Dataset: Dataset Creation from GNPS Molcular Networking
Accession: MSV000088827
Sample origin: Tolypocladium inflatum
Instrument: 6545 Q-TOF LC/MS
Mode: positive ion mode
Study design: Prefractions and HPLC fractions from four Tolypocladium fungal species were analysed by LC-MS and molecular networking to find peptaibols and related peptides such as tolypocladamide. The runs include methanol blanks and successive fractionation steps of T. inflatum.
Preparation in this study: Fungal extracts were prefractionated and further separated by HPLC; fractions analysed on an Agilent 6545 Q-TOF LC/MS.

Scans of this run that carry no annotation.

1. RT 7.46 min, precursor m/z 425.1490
#	MZ	RA
1	200.9802	999
2	182.0701	995
3	148.0844	959
4	197.1310	905
5	93.0684	776
6	81.0708	437
7	161.1042	343
8	197.1591	37

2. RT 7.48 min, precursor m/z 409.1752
#	MZ	RA
1	70.0648	999
2	136.8685	445
3	79.0560	250
4	102.9526	202
5	291.0898	195
6	83.0508	133
7	356.2883	117
8	133.9870	92
9	286.0993	73
10	197.0807	44

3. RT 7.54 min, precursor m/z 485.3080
#	MZ	RA
1	485.3072	999
2	93.0711	480
3	275.1504	471
4	272.2162	380
5	181.1216	260
6	352.7763	192
7	294.8299	182
8	175.0323	160
9	468.3052	142
10	199.1517	120
11	90.9777	114
12	374.1858	111
13	373.1784	95
14	349.1301	85
15	241.0760	82
16	341.0330	63
17	353.1478	27
18	362.3230	21
19	287.1490	18

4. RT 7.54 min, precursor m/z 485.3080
#	MZ	RA
1	124.9662	999
2	163.0417	666
3	120.9503	644
4	266.8107	546
5	220.8067	423
6	378.0750	414
7	377.1428	346
8	322.1284	321
9	145.0888	210
10	263.1451	109
11	296.0780	52

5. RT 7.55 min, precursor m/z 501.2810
#	MZ	RA
1	174.1287	999
2	103.0376	410
3	89.0612	321
4	501.2834	260
5	351.1945	181
6	191.0894	161
7	104.1085	138
8	370.8199	105
9	117.0763	87
10	331.2191	83
11	149.1354	68
12	441.6917	33
13	485.2175	31
14	371.7432	22
15	441.2301	22
16	309.1714	21

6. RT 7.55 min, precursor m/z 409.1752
#	MZ	RA
1	69.0346	999
2	95.0880	266
3	299.1532	210
4	81.0692	155
5	125.0438	129
6	83.0863	129
7	283.0468	117
8	409.1773	116
9	319.8698	105
10	273.8434	102
11	100.9907	88
12	209.0874	74
13	240.1256	72
14	120.0423	67
15	244.8171	50
16	301.1040	34
17	274.8511	28

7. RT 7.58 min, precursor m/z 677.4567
#	MZ	RA
1	174.1278	999
2	347.2474	250
3	175.1308	120
4	505.3391	71
5	504.3349	68
6	348.2518	64
7	677.4597	36
8	349.2529	31
9	141.0531	25
10	506.3431	21

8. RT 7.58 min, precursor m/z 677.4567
#	MZ	RA
1	174.1280	999
2	175.1324	195
3	347.2493	184
4	348.2519	70
5	349.2530	23
6	176.1320	20

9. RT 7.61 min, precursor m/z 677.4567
#	MZ	RA
1	174.1277	999
2	347.2483	235
3	175.1306	201
4	504.3362	59
5	348.2524	54
6	677.4626	53
7	331.2220	27

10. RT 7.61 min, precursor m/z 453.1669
#	MZ	RA
1	453.1667	999
2	57.0328	63
3	235.0475	56
4	355.2103	44
5	437.2011	42
6	353.1373	38
7	414.2097	38
8	163.9665	36
9	119.0861	32
10	127.1109	29
11	293.2094	28
12	339.0900	24
13	409.2590	19
14	391.8245	19
15	351.2097	15
16	438.0584	11
17	339.1122	9

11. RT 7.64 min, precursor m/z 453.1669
#	MZ	RA
1	146.0938	999
2	68.9660	631
3	235.0195	497
4	178.8864	414
5	54.0253	295
6	183.0698	225
7	336.7055	73
8	147.8733	55
9	146.1491	26

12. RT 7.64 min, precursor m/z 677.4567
#	MZ	RA
1	174.1279	999
2	347.2480	476
3	175.1299	104
4	163.0959	89
5	348.2530	84
6	504.3335	75
7	175.1044	37
8	620.2775	36
9	438.1943	35
10	520.1096	34
11	189.0956	33
12	677.4514	32
13	477.0042	31
14	628.8553	21
